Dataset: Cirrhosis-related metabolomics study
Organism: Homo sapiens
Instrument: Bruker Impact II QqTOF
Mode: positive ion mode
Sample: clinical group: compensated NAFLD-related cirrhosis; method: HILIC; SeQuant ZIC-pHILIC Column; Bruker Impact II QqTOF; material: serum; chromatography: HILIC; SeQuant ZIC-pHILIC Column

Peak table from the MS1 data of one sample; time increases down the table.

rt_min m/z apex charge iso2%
21.24 329.210 6.2e2 - -
21.24 235.050 4.4e2 - -
21.26 173.984 6.9e2 - -
21.31 246.206 5.1e2 - -
21.34 116.986 5.1e2 - -
21.37 140.068 6.0e2 - -
21.43 305.967 4.3e2 - -
21.44 246.206 4.7e2 - -
21.45 315.232 1.1e3 - -
21.47 140.068 5.2e2 - -
21.54 116.986 6.2e2 - -
21.54 217.038 7.5e2 - -
21.56 246.207 5.7e2 - -
21.58 140.068 5.7e2 - -
21.60 219.053 3.9e2 - -
21.62 173.984 5.0e2 - -
21.65 329.212 6.3e2 - -
21.65 158.996 7.7e2 - -
21.65 246.207 4.9e2 - -
21.67 155.974 1.0e3 - -
21.68 177.007 7.1e2 - -
21.69 143.053 4.3e2 - -
21.69 116.986 6.1e2 - -
21.70 305.968 5.8e2 - -
21.71 173.985 4.7e2 - -
21.73 140.069 5.0e2 - -
21.75 305.967 6.9e2 - -
21.77 219.055 4.7e2 - -
21.78 329.214 5.7e2 - -
21.84 143.054 5.2e2 - -
21.85 98.975 1.8e3 - -
21.85 140.068 4.4e2 - -
21.87 173.984 5.8e2 - -
21.88 235.049 5.2e2 - -
21.90 116.986 7.6e2 - -
21.96 177.006 7.3e2 - -
21.98 217.037 8.9e2 - -
21.99 163.017 1.1e3 - -
22.01 140.068 4.8e2 - -
22.02 219.053 4.6e2 - -
